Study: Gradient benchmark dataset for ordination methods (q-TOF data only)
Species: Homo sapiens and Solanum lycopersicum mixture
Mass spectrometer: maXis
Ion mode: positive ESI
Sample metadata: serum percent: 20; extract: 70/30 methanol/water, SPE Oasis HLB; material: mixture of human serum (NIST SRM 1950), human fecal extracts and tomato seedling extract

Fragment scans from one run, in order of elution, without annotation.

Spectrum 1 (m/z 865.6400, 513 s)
	227.105	5%
	321.275	7%
	322.288	3%
	403.280	15%
	404.285	9%
	483.347	8%
	484.351	28%
	485.358	100%
	486.365	25%
	862.533	3%

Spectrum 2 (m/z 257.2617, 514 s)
	102.091	100%
	116.108	71%
	117.069	34%
	117.957	58%
	191.997	35%
	200.202	45%
	246.904	49%
	248.902	41%

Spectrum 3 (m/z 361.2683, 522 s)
	91.052	20%
	95.048	100%
	95.085	16%
	96.050	13%
	105.068	12%
	107.046	25%
	109.100	11%
	117.068	12%
	121.063	16%
	145.100	11%

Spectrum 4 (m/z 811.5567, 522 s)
	184.072	56%
	401.265	29%
	402.268	8%
	431.310	5%
	433.289	100%
	434.300	27%
	435.308	4%
	437.203	5%
	437.320	3%
	440.294	3%

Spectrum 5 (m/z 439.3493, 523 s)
	121.100	16%
	133.099	17%
	135.116	18%
	149.131	25%
	189.163	57%
	191.178	53%
	201.163	23%
	203.179	100%
	204.182	20%
	205.193	22%

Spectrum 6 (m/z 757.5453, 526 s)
	184.073	16%
	379.282	11%
	380.287	2%
	401.266	100%
	402.270	26%
	403.274	3%

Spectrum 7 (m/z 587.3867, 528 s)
	209.119	100%
	218.124	83%
	219.016	25%
	333.208	20%
	357.211	22%
	375.219	98%
	376.226	28%
	398.256	25%
	399.222	18%
	417.231	19%

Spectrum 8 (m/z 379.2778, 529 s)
	91.053	11%
	95.048	48%
	105.068	9%
	107.084	11%
	113.058	100%
	121.100	11%
	131.084	13%
	135.115	13%
	145.100	10%
	147.116	9%

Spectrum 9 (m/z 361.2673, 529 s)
	91.053	31%
	93.068	23%
	95.047	100%
	107.048	41%
	107.083	19%
	119.085	19%
	135.079	22%
	171.118	25%
	185.131	27%
	268.299	23%

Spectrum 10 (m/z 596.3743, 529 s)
	113.058	57%
	147.115	28%
	183.031	26%
	187.026	32%
	301.252	100%
	333.171	93%
	334.177	25%
	335.169	33%
	373.183	37%
	435.204	32%

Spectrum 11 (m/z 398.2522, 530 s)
	95.047	35%
	107.083	32%
	113.057	100%
	125.019	24%
	177.005	27%
	209.112	24%
	311.294	28%
	333.210	47%
	361.205	23%
	375.218	65%

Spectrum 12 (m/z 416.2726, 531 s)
	109.099	17%
	136.038	100%
	152.034	53%
	154.049	28%
	204.063	32%
	205.121	14%
	218.081	18%
	232.097	29%
	236.090	13%
	331.212	14%

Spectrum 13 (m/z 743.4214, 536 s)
	207.140	8%
	243.088	8%
	247.130	9%
	335.256	10%
	405.294	17%
	465.206	100%
	466.212	24%
	519.295	72%
	520.295	20%
	581.372	10%

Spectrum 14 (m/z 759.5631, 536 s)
	184.073	100%
	185.076	6%
	377.266	55%
	378.268	14%
	379.277	3%
	401.266	6%
	402.270	7%
	403.279	2%
	405.298	53%
	406.300	9%

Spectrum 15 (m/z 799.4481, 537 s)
	184.072	3%
	307.230	3%
	331.183	5%
	377.270	2%
	471.391	2%
	491.259	24%
	492.270	7%
	549.261	8%
	550.283	2%
	799.460	100%

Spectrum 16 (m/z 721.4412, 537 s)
	147.115	27%
	171.118	26%
	189.127	14%
	207.138	41%
	281.174	74%
	282.177	19%
	335.258	100%
	336.262	19%
	541.389	61%
	542.389	22%

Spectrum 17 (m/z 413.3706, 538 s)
	119.084	3%
	121.102	4%
	149.095	100%
	150.099	9%
	174.103	9%
	175.110	11%
	189.127	67%
	190.132	11%
	203.143	7%

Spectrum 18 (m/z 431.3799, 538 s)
	149.095	100%
	150.098	13%
	174.106	5%
	175.111	5%
	189.127	35%
	190.135	3%
	203.146	4%
	339.222	3%
	413.376	3%

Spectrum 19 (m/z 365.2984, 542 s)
	91.054	32%
	93.068	74%
	95.084	100%
	105.069	44%
	107.084	63%
	109.099	55%
	119.084	32%
	121.100	81%
	135.116	50%
	147.116	35%

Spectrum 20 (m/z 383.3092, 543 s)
	93.068	72%
	95.084	100%
	105.068	47%
	107.084	52%
	109.100	63%
	119.084	51%
	121.100	100%
	133.101	68%
	135.116	62%
	147.116	48%

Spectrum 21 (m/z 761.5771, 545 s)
	184.073	41%
	185.076	4%
	377.267	37%
	378.269	10%
	379.280	38%
	380.286	8%
	405.297	100%
	406.300	23%
	407.305	3%

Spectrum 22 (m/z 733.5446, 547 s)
	184.074	5%
	377.266	100%
	378.270	24%
	379.281	26%
	380.284	4%

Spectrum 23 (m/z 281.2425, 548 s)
	93.068	41%
	95.085	100%
	105.069	81%
	107.084	74%
	109.099	99%
	119.084	84%
	121.100	45%
	133.100	84%
	147.116	75%
	161.132	40%

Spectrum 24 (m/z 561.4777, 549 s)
	95.084	53%
	109.099	55%
	133.100	46%
	135.115	41%
	147.116	50%
	161.133	55%
	175.147	51%
	189.162	43%
	245.226	100%
	263.236	75%

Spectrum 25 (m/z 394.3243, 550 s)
	86.095	65%
	93.068	16%
	95.083	21%
	105.070	25%
	109.101	18%
	121.100	12%
	132.100	100%
	133.101	17%
	161.132	15%
	263.233	14%

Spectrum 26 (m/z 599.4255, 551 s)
	145.100	4%
	221.151	7%
	233.150	3%
	319.193	17%
	320.196	5%
	337.205	100%
	338.209	16%
	339.212	3%
	355.217	10%
	360.223	3%

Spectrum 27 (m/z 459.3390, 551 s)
	149.096	15%
	165.090	100%
	177.090	20%
	191.106	21%
	199.111	11%
	203.110	11%
	203.144	11%
	205.119	14%
	337.209	37%
	433.098	11%

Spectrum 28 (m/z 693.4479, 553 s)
	174.986	17%
	189.003	19%
	225.042	20%
	239.061	14%
	335.163	41%
	337.167	100%
	338.169	25%
	339.162	39%
	355.193	24%
	379.280	20%

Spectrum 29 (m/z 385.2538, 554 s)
	149.007	60%
	174.984	80%
	203.022	64%
	208.995	71%
	218.006	58%
	231.009	61%
	259.051	92%
	339.214	64%
	354.201	65%
	355.193	100%

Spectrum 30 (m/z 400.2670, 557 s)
	98.973	17%
	121.099	18%
	131.083	20%
	133.102	26%
	145.100	18%
	189.121	17%
	359.227	100%
	363.222	23%
	377.239	48%
	378.240	33%

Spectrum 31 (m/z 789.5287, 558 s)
	184.073	24%
	219.175	42%
	275.200	22%
	335.259	29%
	403.284	68%
	404.284	100%
	405.289	82%
	406.300	29%
	409.295	32%
	786.471	19%

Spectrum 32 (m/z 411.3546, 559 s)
	109.100	100%
	121.102	52%
	133.100	60%
	147.117	65%
	161.131	74%
	175.148	100%
	177.163	55%
	189.163	79%
	191.177	76%
	203.179	94%

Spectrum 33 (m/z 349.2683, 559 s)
	95.082	5%
	109.097	5%
	121.100	4%
	123.077	13%
	179.142	100%
	180.129	4%
	187.069	4%
	193.159	7%
	293.213	8%
	349.273	26%

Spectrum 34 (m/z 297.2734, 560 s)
	93.068	67%
	95.085	58%
	97.063	54%
	97.100	35%
	107.084	100%
	109.099	47%
	111.079	35%
	121.100	90%
	135.115	98%
	149.132	34%

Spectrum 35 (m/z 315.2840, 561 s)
	93.066	28%
	95.083	69%
	107.084	64%
	109.100	35%
	121.101	100%
	135.116	83%
	149.132	69%
	163.149	27%
	191.178	26%
	247.242	58%

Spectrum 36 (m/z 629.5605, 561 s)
	135.115	19%
	149.131	15%
	163.148	10%
	191.179	10%
	247.242	92%
	248.244	14%
	265.252	94%
	266.256	15%
	297.278	100%
	298.281	21%

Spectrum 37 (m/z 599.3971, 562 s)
	183.030	20%
	187.026	21%
	283.049	21%
	303.268	49%
	321.278	100%
	322.282	26%
	375.198	28%
	437.219	57%
	438.224	23%
	439.218	25%

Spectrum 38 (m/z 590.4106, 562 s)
	210.128	100%
	219.133	54%
	321.277	45%
	359.226	94%
	360.230	24%
	377.236	94%
	378.239	22%
	400.275	27%
	401.236	46%
	419.249	36%

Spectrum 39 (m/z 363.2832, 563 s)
	91.055	40%
	93.067	53%
	119.084	51%
	121.100	100%
	131.085	74%
	135.116	73%
	145.100	88%
	159.118	44%
	247.243	38%
	285.260	61%

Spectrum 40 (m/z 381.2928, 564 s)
	93.069	64%
	95.084	60%
	107.084	52%
	109.099	58%
	121.100	100%
	131.085	54%
	133.099	52%
	145.100	61%
	159.117	63%
	285.255	58%

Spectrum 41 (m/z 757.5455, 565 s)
	184.073	100%
	185.077	6%
	377.266	22%
	378.268	6%
	403.281	78%
	404.285	21%
	405.287	3%

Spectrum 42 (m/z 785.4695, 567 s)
	184.073	8%
	403.282	100%
	404.286	27%
	405.290	4%
	491.262	6%
	535.291	3%
	785.480	28%

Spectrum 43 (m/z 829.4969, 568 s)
	119.085	2%
	184.076	2%
	277.260	2%
	333.204	11%
	336.260	2%
	507.405	2%
	519.293	13%
	520.304	3%
	551.278	4%
	829.508	100%

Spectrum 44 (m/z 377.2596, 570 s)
	95.048	12%
	113.058	100%
	114.061	8%
	125.017	26%
	130.999	7%
	177.008	8%
	215.029	5%
	295.262	33%
	337.209	7%
	352.229	5%

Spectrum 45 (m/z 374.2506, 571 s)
	95.048	76%
	98.975	41%
	113.058	100%
	119.083	31%
	125.021	36%
	134.996	41%
	277.252	37%
	295.263	34%
	351.219	62%
	369.233	88%

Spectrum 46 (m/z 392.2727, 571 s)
	95.083	3%
	108.044	15%
	110.060	5%
	136.038	100%
	137.041	7%
	138.055	5%
	154.048	8%
	239.237	6%
	348.293	5%
	374.269	13%

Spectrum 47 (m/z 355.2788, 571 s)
	95.047	37%
	96.050	5%
	107.084	3%
	113.058	100%
	114.061	11%
	133.100	4%
	277.251	31%
	278.256	5%
	295.263	14%
	296.263	4%

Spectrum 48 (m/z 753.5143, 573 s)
	184.072	7%
	377.266	100%
	378.270	20%
	379.273	3%
	399.251	67%
	400.254	17%
	401.249	3%
	403.278	7%

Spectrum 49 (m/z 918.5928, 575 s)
	320.251	5%
	337.253	22%
	338.259	6%
	490.294	100%
	491.298	34%
	492.302	6%
	508.311	11%
	526.317	6%
	846.577	5%
	864.579	5%

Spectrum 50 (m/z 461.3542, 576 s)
	149.096	100%
	150.101	11%
	163.107	3%
	165.089	25%
	166.096	2%
	177.091	3%
	191.110	3%
	204.109	3%
	205.120	6%
	427.352	3%

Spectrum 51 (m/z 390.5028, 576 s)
	108.041	13%
	110.058	12%
	136.038	100%
	137.040	8%
	140.986	9%
	149.100	6%
	154.048	14%
	239.240	12%
	248.127	7%
	374.269	14%

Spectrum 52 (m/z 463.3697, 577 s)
	149.095	19%
	163.111	11%
	165.090	100%
	166.094	12%
	177.090	15%
	191.106	17%
	203.107	13%
	205.122	29%
	231.137	8%
	427.356	12%

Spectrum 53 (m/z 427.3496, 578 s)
	137.094	8%
	149.095	15%
	163.111	9%
	165.090	100%
	166.094	11%
	177.091	18%
	191.104	14%
	203.106	12%
	205.122	21%
	219.138	9%

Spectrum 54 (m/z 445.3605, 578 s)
	149.096	20%
	163.111	10%
	165.090	100%
	166.096	10%
	177.090	16%
	191.104	10%
	203.105	15%
	205.121	25%
	219.138	8%
	231.140	7%

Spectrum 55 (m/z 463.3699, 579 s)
	149.095	12%
	163.112	10%
	165.090	100%
	166.094	12%
	177.090	18%
	191.106	20%
	203.106	14%
	205.121	25%
	231.137	8%
	427.357	11%

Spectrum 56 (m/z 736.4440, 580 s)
	162.021	19%
	165.090	59%
	179.047	72%
	180.051	6%
	184.072	10%
	233.058	29%
	245.057	6%
	308.091	100%
	309.098	13%
	310.094	5%

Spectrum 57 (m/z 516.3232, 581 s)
	104.048	4%
	132.042	11%
	134.060	26%
	160.038	57%
	161.039	6%
	178.049	100%
	179.051	17%
	196.061	15%
	238.071	50%
	239.074	15%

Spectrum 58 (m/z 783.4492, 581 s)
	146.982	9%
	184.074	100%
	315.191	7%
	355.263	31%
	403.283	7%
	485.369	8%
	491.259	25%
	507.253	7%
	519.289	7%
	533.273	8%

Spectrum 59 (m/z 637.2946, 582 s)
	147.116	12%
	337.023	47%
	393.086	51%
	394.089	9%
	469.120	11%
	525.180	43%
	526.186	12%
	552.273	8%
	581.242	100%
	582.246	35%

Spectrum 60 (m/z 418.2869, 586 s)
	108.042	14%
	136.039	100%
	137.042	11%
	138.054	10%
	152.034	25%
	154.048	23%
	218.084	11%
	232.095	11%
	236.089	19%
	400.287	15%

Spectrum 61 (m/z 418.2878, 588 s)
	108.042	9%
	136.038	100%
	152.033	29%
	154.048	21%
	180.030	11%
	218.082	13%
	232.095	11%
	246.110	9%
	250.109	12%
	400.284	9%

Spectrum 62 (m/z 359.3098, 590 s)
	79.053	7%
	81.068	15%
	95.085	100%
	107.083	9%
	109.100	63%
	110.105	7%
	111.116	13%
	123.115	20%
	137.131	8%
	281.283	9%

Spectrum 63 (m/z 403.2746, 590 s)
	95.048	8%
	113.058	27%
	115.966	6%
	117.954	5%
	125.021	14%
	136.973	6%
	137.060	13%
	138.060	5%
	148.959	9%
	403.280	100%

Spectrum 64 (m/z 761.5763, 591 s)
	125.020	2%
	184.073	52%
	185.076	5%
	191.142	6%
	381.297	9%
	403.281	100%
	404.285	24%
	405.290	3%

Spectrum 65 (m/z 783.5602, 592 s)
	125.021	3%
	184.074	11%
	403.281	100%
	404.285	22%
	405.290	4%

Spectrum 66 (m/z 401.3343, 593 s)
	109.064	5%
	121.063	3%
	137.059	100%
	138.062	8%
	149.094	3%
	151.074	4%
	163.075	14%
	177.090	33%
	178.092	3%
	191.106	14%

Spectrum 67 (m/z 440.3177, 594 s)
	109.100	5%
	158.033	100%
	159.036	7%
	160.049	8%
	176.044	7%
	199.074	12%
	232.068	4%
	305.281	52%
	306.284	6%
	438.191	4%

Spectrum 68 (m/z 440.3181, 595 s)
	158.033	100%
	159.037	5%
	160.049	8%
	176.043	4%
	191.000	5%
	199.072	13%
	303.264	5%
	305.280	37%
	306.283	7%
	369.193	4%

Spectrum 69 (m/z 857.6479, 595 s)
	305.280	2%
	440.325	100%
	441.332	98%
	442.335	15%
	598.425	3%
	857.658	29%

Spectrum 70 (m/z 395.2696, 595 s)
	116.972	31%
	148.962	29%
	153.021	25%
	157.015	36%
	173.009	39%
	174.989	100%
	177.001	38%
	185.010	34%
	189.005	90%
	191.001	38%

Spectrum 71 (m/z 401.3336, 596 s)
	109.062	4%
	137.058	100%
	138.063	12%
	149.097	3%
	151.074	4%
	163.074	9%
	164.077	2%
	177.090	28%
	178.094	4%
	191.107	13%

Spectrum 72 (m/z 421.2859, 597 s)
	136.037	100%
	137.042	33%
	137.058	34%
	138.063	14%
	152.033	31%
	154.047	15%
	177.088	18%
	232.096	15%
	313.199	15%
	331.212	35%

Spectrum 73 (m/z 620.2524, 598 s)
	331.955	10%
	393.970	20%
	413.976	12%
	415.971	13%
	455.987	18%
	475.994	22%
	477.990	37%
	540.006	100%
	558.016	33%
	561.249	20%

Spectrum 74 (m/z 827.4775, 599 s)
	184.075	15%
	305.974	18%
	331.187	20%
	381.316	33%
	399.321	13%
	400.331	13%
	407.307	28%
	519.296	100%
	520.302	30%
	549.264	43%

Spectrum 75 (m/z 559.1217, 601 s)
	224.066	54%
	225.044	100%
	226.051	63%
	227.044	62%
	285.008	43%
	287.005	50%
	301.061	59%
	302.062	56%
	357.068	91%
	358.069	49%

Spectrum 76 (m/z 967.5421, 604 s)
	184.073	68%
	711.307	100%
	805.499	53%
	806.514	41%
	827.487	55%

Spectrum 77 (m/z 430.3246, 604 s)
	120.079	100%
	121.082	16%
	134.992	4%
	137.131	4%
	149.058	6%
	161.132	6%
	166.086	34%
	167.089	8%
	174.058	4%
	187.028	4%

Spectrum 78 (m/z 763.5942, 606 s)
	184.073	51%
	185.077	13%
	186.079	7%
	250.175	8%
	355.267	3%
	357.277	4%
	379.281	100%
	380.284	25%
	407.310	44%
	408.315	9%

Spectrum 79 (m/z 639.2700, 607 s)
	465.225	17%
	480.249	14%
	481.251	6%
	565.246	100%
	566.248	27%
	567.242	8%
	580.266	25%
	581.264	8%
	607.257	12%
	608.260	5%

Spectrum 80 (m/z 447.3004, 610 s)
	93.070	8%
	109.101	8%
	136.038	10%
	149.095	100%
	150.097	9%
	165.090	16%
	193.081	6%
	387.292	12%
	388.293	8%
	444.283	6%

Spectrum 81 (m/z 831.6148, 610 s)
	184.073	3%
	313.270	4%
	407.312	19%
	408.317	4%
	447.307	100%
	448.311	22%
	449.314	6%
	571.465	3%
	828.494	17%
	829.504	9%

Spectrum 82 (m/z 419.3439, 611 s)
	136.050	10%
	137.058	100%
	138.063	15%
	150.065	5%
	163.076	17%
	177.090	89%
	178.094	11%
	191.107	28%
	192.111	5%
	273.222	5%

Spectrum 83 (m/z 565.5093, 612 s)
	95.084	20%
	107.084	20%
	109.101	19%
	121.101	27%
	135.116	49%
	149.132	37%
	163.147	19%
	247.242	50%
	265.253	100%
	266.257	20%

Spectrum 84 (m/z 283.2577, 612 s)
	93.069	57%
	95.083	86%
	97.063	52%
	97.101	31%
	107.084	100%
	109.101	39%
	111.080	36%
	121.100	70%
	135.116	71%
	149.132	79%

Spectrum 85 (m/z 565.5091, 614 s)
	95.084	23%
	109.100	24%
	121.100	29%
	135.115	39%
	149.131	38%
	153.126	22%
	163.147	24%
	247.242	63%
	265.252	100%
	266.255	24%

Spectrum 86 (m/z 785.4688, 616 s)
	184.073	69%
	185.077	7%
	405.297	12%
	491.262	19%
	492.273	4%
	535.289	10%
	536.290	5%
	783.458	4%
	783.559	2%
	785.480	100%

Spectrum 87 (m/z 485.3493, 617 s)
	121.098	6%
	165.044	6%
	237.106	6%
	251.130	4%
	283.265	9%
	339.221	12%
	340.220	5%
	482.371	7%
	483.347	26%
	485.356	100%

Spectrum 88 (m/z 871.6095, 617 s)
	184.070	3%
	265.176	4%
	387.282	5%
	447.309	100%
	448.311	29%
	449.309	4%
	485.357	20%
	486.370	15%
	487.349	4%
	488.377	3%

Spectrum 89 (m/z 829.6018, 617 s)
	184.073	4%
	305.975	4%
	387.284	4%
	403.191	3%
	405.298	8%
	406.310	5%
	447.306	100%
	448.310	27%
	521.304	4%
	827.500	8%

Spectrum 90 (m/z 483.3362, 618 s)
	123.041	6%
	181.014	5%
	209.876	5%
	283.260	7%
	292.966	6%
	302.917	5%
	320.965	5%
	349.956	5%
	481.363	37%
	483.342	100%

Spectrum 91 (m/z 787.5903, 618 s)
	184.072	41%
	403.285	4%
	405.297	100%
	406.298	24%
	407.303	8%
	491.256	7%
	535.282	3%
	785.479	22%

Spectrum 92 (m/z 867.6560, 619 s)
	239.122	5%
	283.114	6%
	405.293	10%
	406.295	5%
	447.299	6%
	481.372	7%
	483.349	9%
	485.362	100%
	486.362	41%
	487.343	6%

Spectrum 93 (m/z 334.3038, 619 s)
	95.085	100%
	107.083	34%
	109.096	31%
	110.058	28%
	121.096	40%
	128.103	27%
	154.123	51%
	168.136	33%
	182.152	42%
	278.246	62%

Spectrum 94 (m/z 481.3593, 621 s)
	129.087	5%
	151.150	5%
	153.995	8%
	167.968	6%
	207.094	7%
	241.890	7%
	252.904	5%
	328.968	5%
	481.365	100%

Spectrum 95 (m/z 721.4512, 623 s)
	184.073	38%
	187.027	21%
	201.041	30%
	211.025	14%
	211.063	17%
	223.098	16%
	337.204	16%
	405.296	29%
	439.234	15%
	721.448	100%

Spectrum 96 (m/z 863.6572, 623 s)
	137.097	3%
	378.213	3%
	405.296	12%
	406.308	4%
	479.341	4%
	481.365	100%
	482.368	30%
	483.353	6%
	484.347	5%
	485.361	6%

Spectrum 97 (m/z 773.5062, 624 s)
	147.115	30%
	161.132	25%
	241.197	31%
	259.206	99%
	260.208	21%
	261.222	33%
	333.240	63%
	335.257	100%
	611.467	93%
	612.471	63%

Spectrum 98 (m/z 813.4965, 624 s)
	161.123	7%
	184.072	17%
	209.076	7%
	405.297	12%
	406.299	6%
	497.308	7%
	519.294	100%
	520.299	13%
	535.293	33%
	536.291	10%

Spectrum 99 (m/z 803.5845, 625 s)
	184.073	21%
	284.002	5%
	285.240	5%
	361.273	5%
	405.295	71%
	406.300	18%
	419.275	15%
	420.286	5%
	421.293	100%
	422.293	27%

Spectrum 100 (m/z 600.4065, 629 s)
	145.101	12%
	165.090	51%
	181.121	15%
	203.143	25%
	221.153	100%
	222.157	19%
	247.171	15%
	299.200	15%
	340.239	26%
	352.238	12%
